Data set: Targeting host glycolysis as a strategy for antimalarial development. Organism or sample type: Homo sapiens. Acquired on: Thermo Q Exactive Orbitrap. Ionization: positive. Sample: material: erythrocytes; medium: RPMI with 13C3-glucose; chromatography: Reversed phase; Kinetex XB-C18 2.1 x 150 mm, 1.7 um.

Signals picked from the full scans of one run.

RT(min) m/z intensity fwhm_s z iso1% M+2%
2.39 112.956 9.4e4 38 - - -
2.39 114.967 7.9e4 12 - - -
2.39 175.108 7.1e4 4 - - -
2.40 613.159 3.5e5 12 1 22 -
2.40 140.996 2.4e5 56 - - -
2.40 117.960 2.4e5 60 - - -
2.40 317.115 1.4e5 6 - - -
2.40 125.964 1.1e5 43 - - -
2.40 142.991 9.7e4 16 - - -
2.40 303.058 8.2e4 6 - - -
2.40 129.952 7.7e4 21 - - -
2.40 172.097 7.4e4 8 - - -
2.40 137.071 6.7e4 17 - - -
2.40 167.082 6.3e4 8 - - -
2.40 195.138 6.0e4 4 - - -
2.40 154.086 5.9e4 4 - - -
2.41 159.965 1.7e5 52 - - -
2.41 179.972 1.3e5 44 - - -
2.41 266.233 8.8e4 35 - - -
2.41 149.045 8.6e4 12 - - -
2.41 116.002 8.0e4 36 - - -
2.41 128.082 7.2e4 7 - - -
2.41 273.167 6.8e4 6 - - -
2.41 112.121 6.8e4 6 - - -
2.43 79.520 7.3e4 7 - - -
2.44 164.079 8.2e4 10 - - -
2.44 245.629 7.6e4 4 - - -
2.45 111.969 1.9e5 64 - - -
2.45 326.057 1.5e5 12 - - -
2.48 181.086 7.7e4 15 - - -
2.48 174.977 6.9e4 6 - - -
2.48 157.974 6.6e4 10 - - -
2.49 303.884 1.8e5 31 - - -
2.49 98.014 1.3e5 35 - - -
2.49 88.005 8.7e4 21 - - -
2.49 183.081 7.1e4 9 - - -
2.50 110.021 2.5e5 41 - - -
2.50 195.994 9.3e4 46 - - -
2.50 139.087 7.3e4 15 - - -
2.50 419.315 7.2e4 5 - - -
2.51 97.992 3.6e5 72 - - -
2.51 128.971 1.2e5 37 - - -
2.52 118.050 8.0e4 41 - - -
2.52 129.054 7.1e4 12 - - -
2.53 201.008 1.9e5 41 - - -
2.53 135.970 8.2e4 19 - - -
2.53 195.138 8.1e4 5 - - -
2.53 84.064 8.0e4 15 - - -
2.53 145.930 7.6e4 11 - - -
2.53 287.162 7.0e4 4 - - -
2.53 181.159 6.7e4 6 - - -
2.53 133.105 6.4e4 6 - - -
2.53 169.159 6.0e4 10 - - -
2.54 117.006 9.3e4 22 - - -
2.54 217.159 6.5e4 14 - - -
2.55 227.201 9.0e4 21 - - -
2.55 131.086 7.2e4 19 - - -
2.55 79.520 7.0e4 11 - - -
2.55 86.033 6.7e4 11 - - -
2.55 272.191 6.6e4 5 - - -
2.55 109.077 6.3e4 20 - - -
2.56 156.966 3.7e5 61 - - -
2.56 79.042 1.1e5 19 - - -
2.56 245.078 8.7e4 19 - - -
2.56 146.118 7.3e4 13 - - -
2.58 88.024 3.6e5 40 - - -
2.58 163.965 2.5e5 51 - - -
2.58 159.065 6.1e4 10 - - -
2.59 187.960 9.8e4 32 - - -
2.59 117.070 6.5e4 10 - - -
2.59 174.977 6.0e4 6 - - -
2.60 142.991 9.9e4 14 - - -
2.61 202.988 1.8e5 53 - - -
2.61 146.982 1.3e5 41 - - -
2.61 100.012 8.2e4 6 - - -
2.61 259.894 7.0e4 5 - - -
2.61 134.956 6.5e4 10 - - -
2.62 87.005 6.7e4 11 - - -
2.63 100.113 6.5e4 28 - - -
2.64 133.975 1.7e5 53 - - -
2.64 111.985 1.1e5 34 - - -
2.64 114.965 7.6e4 9 - - -
2.64 150.014 7.4e4 8 - - -
2.64 82.538 6.3e4 3 - - -
2.65 112.018 2.9e5 55 - - -
2.65 156.991 2.4e5 53 - - -
2.65 227.983 1.4e5 24 - - -
2.65 158.986 1.0e5 26 - - -
2.65 201.123 5.9e4 5 - - -
2.66 164.071 6.1e4 5 - - -
2.67 152.074 5.6e4 8 - - -
2.68 185.092 9.1e4 41 - - -
2.68 169.159 6.0e4 5 - - -
2.72 223.988 9.8e4 16 - - -
2.72 223.963 7.3e4 6 - - -
2.72 188.979 5.8e4 4 - - -
2.72 195.138 5.7e4 7 - - -
2.73 72.938 1.2e5 39 - - -
2.73 101.097 7.6e4 33 - - -
2.73 117.070 7.0e4 13 - - -
2.73 203.912 6.9e4 9 - - -
2.73 355.070 5.8e4 4 - - -
2.74 355.855 7.2e4 12 - - -
2.75 171.102 8.9e4 11 - - -
2.75 183.081 8.6e4 12 - - -
2.75 129.952 7.8e4 6 - - -
2.75 104.043 7.8e4 22 - - -
2.75 185.901 7.3e4 14 - - -
2.75 114.967 6.7e4 6 - - -
2.75 205.928 6.5e4 10 - - -
2.76 215.912 2.9e5 22 - - -
2.76 187.917 1.4e5 23 - - -
2.78 105.037 1.6e5 29 - - -
2.78 275.915 9.1e4 21 - - -
2.78 233.922 7.9e4 12 - - -
2.78 186.076 6.1e4 12 - - -
2.79 189.128 6.7e4 5 - - -
2.79 167.082 6.2e4 4 - - -
2.79 377.263 5.8e4 6 - - -
2.79 85.041 5.7e4 8 - - -
2.83 95.061 4.8e4 5 - - -
2.85 352.117 8.2e4 4 - - -
2.87 209.190 5.4e4 5 - - -
2.87 178.058 5.1e4 5 - - -
2.89 103.055 8.0e4 19 - - -
2.89 191.082 5.9e4 5 - - -
2.89 103.051 5.4e4 6 - - -
2.91 131.113 6.2e4 9 - - -
2.92 120.528 6.2e4 5 - - -
2.95 131.123 6.4e4 5 - - -
2.95 164.071 6.3e4 5 - - -
2.95 181.097 5.3e4 4 - - -
